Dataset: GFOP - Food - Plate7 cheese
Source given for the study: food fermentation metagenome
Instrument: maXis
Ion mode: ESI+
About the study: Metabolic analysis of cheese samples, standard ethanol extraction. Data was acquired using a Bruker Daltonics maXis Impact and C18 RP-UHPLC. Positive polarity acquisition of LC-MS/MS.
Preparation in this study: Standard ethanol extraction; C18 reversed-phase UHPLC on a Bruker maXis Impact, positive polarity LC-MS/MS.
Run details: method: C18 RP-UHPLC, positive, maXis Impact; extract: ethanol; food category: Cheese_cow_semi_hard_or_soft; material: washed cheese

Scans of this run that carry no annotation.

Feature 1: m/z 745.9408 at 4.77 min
<25%	441.3075
>25%	745.9406 478.2657 439.2521 421.2447 393.2493 343.2418 342.2389 326.1720 308.1604 280.1648 227.1015 211.1436 209.0925 199.1069 183.1491 181.0972 169.1329

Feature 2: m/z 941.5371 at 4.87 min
<25%	882.9969 882.4964 826.4548 825.9534 731.4539 730.9528 730.3774 617.2932 441.3073 422.1755 231.1705 211.1438 197.1281 181.0970
>25%	941.5361 421.1721 292.1291 136.0751

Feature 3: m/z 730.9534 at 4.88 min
<25%	672.9139 672.4131 616.8757 616.3760 559.8327 511.3033 510.8041 441.3008 367.2404 310.2131 231.1683 211.1446 183.1478
>25%	730.9526 615.8723 559.3323 197.1283 169.1332

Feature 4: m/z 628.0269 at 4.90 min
<25%	625.0417 617.2936 293.1343 275.1025 258.1078 232.1733 211.1458 197.1289 183.1500 169.1321 118.0874 70.0666
>25%	421.1707 292.1272 231.1695 181.0969 136.0757 86.0973

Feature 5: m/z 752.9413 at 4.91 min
<25%	751.4410 733.4290 650.3842 639.3590 638.3505 524.3184 459.2537 362.1960 361.1956 308.1939 264.1420 211.1442 195.1151 183.1501 126.0539 70.0656
>25%	360.1914 263.1384

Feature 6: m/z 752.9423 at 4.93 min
<25%	751.4316 650.3857 638.3467 537.3060 459.2641 362.1962 361.1962 308.1965 296.1954 264.1404 245.1232 211.1441 197.1287 195.1115 183.1478 169.1351
>25%	360.1916 263.1388

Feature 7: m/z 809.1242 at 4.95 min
<25%	638.3533 602.3375 584.3265 567.3322 538.3340 472.2901 455.2649 453.2460 427.2691 342.1810 332.1938 296.1970 246.1169 197.1281 169.1329
>25%	583.3239 566.3303 245.1132

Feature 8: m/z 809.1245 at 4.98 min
<25%	638.3495 584.3264 567.3312 555.3253 538.3350 472.2931 455.2647 453.2454 427.2719 342.1814 340.1618 332.1943 296.1972 246.1164 197.1276
>25%	583.3242 566.3302 245.1135

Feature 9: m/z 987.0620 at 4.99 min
<25%	828.4318 827.4307 751.4393 638.3525 584.3262 555.3309 455.2663 453.2451 373.1738 355.1608 342.1799 340.1599 246.1157 169.1344 136.0750 86.0974
>25%	583.3241 245.1130

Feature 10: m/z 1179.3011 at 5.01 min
<25%	1032.6141 838.9321 838.4318 828.4338 827.4310 638.3530 584.3274 555.3339 472.2940 455.2688 373.1727 356.1511 355.1620 342.1815 296.1975 246.1148
>25%	583.3253 245.1133

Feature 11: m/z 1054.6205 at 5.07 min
<25%	939.5384 939.0381 843.4602 648.3436 534.2558 518.2997 390.2410 258.1088 211.1441 199.1813 181.0963
>25%	1054.6211 647.3420 441.3075 421.1725 292.1289 227.1758 136.0754

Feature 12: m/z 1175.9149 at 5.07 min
>25%	1152.7003 1151.6919 1094.6786 1080.5889 1080.2546 1079.9169 902.5054 902.1689 865.1501 864.8093 815.7896 731.4543 730.9540 615.8715 441.3062 428.2860 421.1741 231.1702

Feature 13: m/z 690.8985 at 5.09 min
<25%	690.8962 643.4322 642.4333 514.3657 469.2454 401.2883 371.1958 335.1777 288.2049 278.1573 250.1634 221.0919 193.0965 137.0790
>25%	334.1757 277.1548 249.1600 136.0750

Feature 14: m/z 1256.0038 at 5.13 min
<25%	1058.5448 1057.5399 1032.6112 839.4364 838.9359 838.4345 638.3526 603.2809 584.3279 477.2230 476.2256 455.2668 342.1821 249.1273
>25%	583.3245 475.2226 326.1714 227.1021

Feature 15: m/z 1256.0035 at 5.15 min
<25%	1058.5428 1032.6084 838.9354 838.4332 638.3509 603.2809 584.3268 477.2221 476.2253 455.2664 342.1817 249.1269 199.1076
>25%	1057.5393 583.3239 475.2228 326.1712 227.1022

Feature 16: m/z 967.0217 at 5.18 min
<25%	888.4716 476.2255 245.1274 199.1069 169.1327 136.0742
>25%	638.3527 584.3305 583.3245 475.2228 455.2642 342.1826 326.1709 296.1968 249.1262 235.1439 227.1027 197.1290

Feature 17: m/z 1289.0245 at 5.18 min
<25%	1058.5411 1032.6078 888.4680 887.9655 638.3517 603.2789 584.3275 477.2215 476.2251 455.2659 342.1815 327.1748 249.1267
>25%	1057.5387 583.3235 475.2222 326.1705 227.1024

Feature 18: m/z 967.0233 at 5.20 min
<25%	476.2250
>25%	638.3503 584.3302 583.3249 475.2214 455.2635 342.1801 326.1715 296.1973 263.1386 249.1270 245.1286 235.1431 227.1030 199.1074 197.1287 169.1328 136.0766

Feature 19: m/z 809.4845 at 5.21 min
<25%	751.4325 638.3518 573.3500 572.3430 475.2854 377.2273 376.2240 360.1928 342.1835 308.1966 279.1667 245.1285 217.1342 211.1420 126.0535 120.0805
>25%	474.2776 473.2760

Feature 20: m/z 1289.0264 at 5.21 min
<25%	1058.5442 1057.5403 1033.6075 1032.6082 887.9691 638.3495 603.2810 584.3253 477.2224 455.2659 342.1809 249.1248 199.1068
>25%	583.3250 476.2243 475.2222 326.1711 227.1019

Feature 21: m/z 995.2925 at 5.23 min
<25%	945.5124 908.4872 197.1285 136.0765
>25%	945.0107 944.5099 638.3513 584.3276 583.3250 476.2267 475.2228 455.2647 342.1817 326.1709 296.1962 249.1261 227.1028 213.1590

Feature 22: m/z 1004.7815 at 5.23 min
<25%	1004.7857 945.0115 710.0370 709.7042 700.3574 638.3489 583.3242 453.2469 326.1719 245.1298 227.1019
>25%	475.2240 376.2229 340.1616 217.1339 213.1601 185.1648 136.0760

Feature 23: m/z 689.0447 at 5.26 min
<25%	643.4329 642.4293 618.0110 617.6794 617.3464 514.3735 483.7403 470.2406 469.7413 401.2888 359.6982 288.2048 215.1026 188.1101 142.0860 86.0978
>25%	187.1080 136.0757

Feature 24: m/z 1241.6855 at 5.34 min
<25%	1058.5413 864.9490 734.3752
>25%	1131.5764 1131.0807 1057.5488 1032.6127 864.4541 730.9536 638.3481 584.3278 583.3256 476.2238 475.2234 441.3079 326.1698 245.1125 227.1026

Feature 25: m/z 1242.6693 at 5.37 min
<25%	1183.6141 1058.5431 1033.6158 1032.6093 818.9330 818.4307 639.3549 584.3284 476.2249 455.2648 409.2450 340.1616
>25%	1057.5415 638.3515 583.3252 475.2231 326.1709 227.1023

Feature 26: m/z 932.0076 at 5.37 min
<25%	908.4839 772.4044 476.2233 197.1300
>25%	818.9329 818.4347 638.3539 584.3246 583.3255 475.2220 455.2668 453.2463 342.1838 340.1615 326.1700 249.1272 227.1026 226.1197

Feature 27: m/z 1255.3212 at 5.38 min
<25%	1184.6177 1183.6184 1058.5411 1056.5643 1056.0594 819.4335 818.9373 818.4326 638.3522 453.2461
>25%	1255.3186 1057.5398 583.3240 476.2267 475.2243 340.1648 326.1714 227.1030

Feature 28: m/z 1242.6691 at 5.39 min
<25%	1183.6158 1058.5422 1033.6157 1032.6121 818.9333 818.4302 584.3292 476.2256 455.2674 409.2441 342.1810 340.1623
>25%	1057.5414 638.3521 583.3251 475.2228 326.1717 227.1023

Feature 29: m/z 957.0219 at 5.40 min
<25%	809.4189 150.0574
>25%	933.5442 871.4775 868.4678 867.9612 638.3503 584.3281 583.3239 475.2217 455.2640 453.2436 340.1614 326.1709 249.1264 245.1285 227.1026 226.1205

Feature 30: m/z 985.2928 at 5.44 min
<25%	933.5461 925.0101 908.4874 476.2254 365.2191 342.1817 226.1185
>25%	638.3536 620.3428 584.3269 583.3256 475.2231 455.2647 453.2477 340.1610 326.1711 249.1262 227.1028

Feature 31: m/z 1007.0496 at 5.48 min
<25%	968.0275 908.4802 463.2554 453.2473 342.1796 226.1193
>25%	638.3511 584.3282 583.3252 476.2263 475.2223 455.2642 340.1616 326.1722 300.1930 249.1259 227.1027 201.1236

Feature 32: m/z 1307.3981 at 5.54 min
<25%	1041.5892 1033.6063 984.5471 585.3223 584.3220 458.2622 455.2652 453.2483 340.1627 217.1334
>25%	1040.5901 1039.5869 1032.6038 638.3483 583.3260 457.2665 326.1691 227.1015

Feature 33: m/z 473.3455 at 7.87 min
>25%	473.3448

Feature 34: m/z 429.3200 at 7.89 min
>25%	429.3192

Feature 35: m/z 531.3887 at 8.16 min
>25%	531.3882

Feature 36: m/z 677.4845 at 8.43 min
<25%	677.3743
>25%	677.4822

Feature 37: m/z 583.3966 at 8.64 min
<25%	558.0251
>25%	583.3942

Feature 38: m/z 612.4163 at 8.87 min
>25%	612.4153

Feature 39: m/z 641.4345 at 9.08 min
<25%	391.3039
>25%	641.4368

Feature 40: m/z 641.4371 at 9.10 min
<25%	563.3762
>25%	641.4333

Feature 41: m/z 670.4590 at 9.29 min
<25%	668.4085 667.3975 505.3257
>25%	670.4573

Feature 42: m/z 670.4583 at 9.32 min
<25%	668.4061 667.4111 622.0450
>25%	670.4556

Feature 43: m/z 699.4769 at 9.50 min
<25%	184.0737
>25%	699.4781

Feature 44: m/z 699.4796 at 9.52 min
<25%	117.0910
>25%	699.4785

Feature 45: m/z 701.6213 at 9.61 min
<25%	698.9771 667.6121 666.5988 666.5394 402.3635 367.2964 355.2993 184.0717 145.0995 131.0863
>25%	699.9792 699.4773 698.4722 665.5963 401.3544 385.3293 384.3294

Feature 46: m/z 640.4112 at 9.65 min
<25%	617.4015 137.0063
>25%	640.4083

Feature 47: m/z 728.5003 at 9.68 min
<25%	389.2528
>25%	728.4984

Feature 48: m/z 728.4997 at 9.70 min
<25%	389.2578 175.1354
>25%	728.5001

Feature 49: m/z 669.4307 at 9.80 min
<25%	667.4006 647.4283 646.9222 646.4384 622.0300
>25%	669.4290

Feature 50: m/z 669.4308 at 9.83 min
<25%	667.4031 646.9366 646.4357 311.2921
>25%	669.4318

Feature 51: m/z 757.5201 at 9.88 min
<25%	755.4609 184.0734 81.0319
>25%	757.5203

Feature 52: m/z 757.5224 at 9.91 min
<25%	755.4622 621.4047 505.3309 447.2992 371.2413 186.1256 184.0724 175.1325 157.1033 117.0926
>25%	757.5204

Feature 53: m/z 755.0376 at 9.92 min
>25%	679.4667 563.3716 561.3834 447.2877 389.2457 186.1226 157.1051

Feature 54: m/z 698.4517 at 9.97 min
<25%	676.4557 675.9423 675.4442
>25%	698.4522

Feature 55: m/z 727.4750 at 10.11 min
<25%	705.4760 704.9715 704.4706 649.4145 88.0485
>25%	727.4716

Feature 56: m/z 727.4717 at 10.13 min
<25%	705.4796 704.9631 704.4698 591.3801 417.2383
>25%	727.4731

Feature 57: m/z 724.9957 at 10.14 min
>25%	704.9691 704.4735 533.3297 203.1297 87.0434

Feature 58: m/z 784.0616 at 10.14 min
>25%	680.4539 679.4446 621.4154 563.3805 447.2949 389.2483 186.1257 184.0728

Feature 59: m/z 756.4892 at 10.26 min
<25%	733.9962 733.5016 533.3266 319.2086 184.0755
>25%	756.4954

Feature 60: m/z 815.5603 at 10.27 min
<25%	447.3034 184.0706
>25%	815.5610

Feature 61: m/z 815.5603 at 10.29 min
<25%	795.5409 680.4871 621.4308 563.3794 505.3205 447.2919 337.1049 331.2082 244.1685 184.0724 175.1334 117.0898
>25%	815.5591

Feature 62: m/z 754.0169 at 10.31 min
>25%	734.5119 733.9793 733.4955 533.3259 475.2927 417.2445 284.8144

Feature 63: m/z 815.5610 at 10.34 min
<25%	795.5452 737.5040 679.4636 621.4214 563.3609 506.3343 505.3370 448.2924 447.2985 389.2518 313.1970 186.1227 184.0720 175.1339 117.0922 99.0809
>25%	815.5611

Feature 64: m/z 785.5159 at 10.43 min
<25%	765.5072 763.5125 763.0165 762.5131 649.4146 591.3665 533.3279 475.2893 417.2574 87.0425
>25%	785.5145

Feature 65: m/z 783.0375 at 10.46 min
>25%	766.5074 763.4969 763.0151 762.4943 707.4688 649.4095 591.3740 533.3297 417.2397 200.1267 184.0746 87.0459

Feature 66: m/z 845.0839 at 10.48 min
<25%	843.5682 679.4667 563.3707 389.2584 331.2034 233.1701 157.1235
>25%	845.0845

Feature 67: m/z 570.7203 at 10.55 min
<25%	570.3709 570.0417
>25%	571.0529 570.7177

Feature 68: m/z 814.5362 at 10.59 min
<25%	812.5750 792.0289 791.5350 708.4565 707.4569 649.4144 591.3679 533.3260 475.2758 417.2469 359.2042 200.1202 184.0750 157.1213 87.0417
>25%	814.5372

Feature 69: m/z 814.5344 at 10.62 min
<25%	812.0584 792.5427 792.0283 791.5311 708.4564 707.4522 649.4152 591.3713 534.3304 533.3311 476.2872 475.2849 417.2415 359.2050 203.1242 200.1216 87.0440
>25%	814.5360

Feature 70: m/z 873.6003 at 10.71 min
<25%	737.4973 679.4691 621.4218 505.3345 447.2906 389.2608 331.2110 273.1883 233.1717 190.8988 117.0933
>25%	873.6044

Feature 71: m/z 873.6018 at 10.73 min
<25%	866.8031 853.5873 796.5538 795.5428 737.4926 680.4654 679.4604 621.4166 563.3837 505.3401 447.2972 244.1677 233.1748 215.1517 186.1243 157.1122 117.0886
>25%	873.6028

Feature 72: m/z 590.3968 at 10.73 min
<25%	588.5538 587.5509 467.3118 310.3084
>25%	590.3992

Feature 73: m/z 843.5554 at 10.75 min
<25%	841.5720 823.5419 821.5655 821.0570 815.0541 766.5063 708.4665 707.4636 649.4167 591.3738 533.3328 475.2917 417.2430 359.2039 341.1963 229.1403 200.1182
>25%	843.5568

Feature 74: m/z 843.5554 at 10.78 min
<25%	841.5768 821.5578 821.0518 820.5591 765.4953 708.4611 707.4536 649.4179 591.3726 534.3339 476.2966 475.2888 417.2468 399.2395 200.1213 157.1183 87.0446
>25%	843.5576
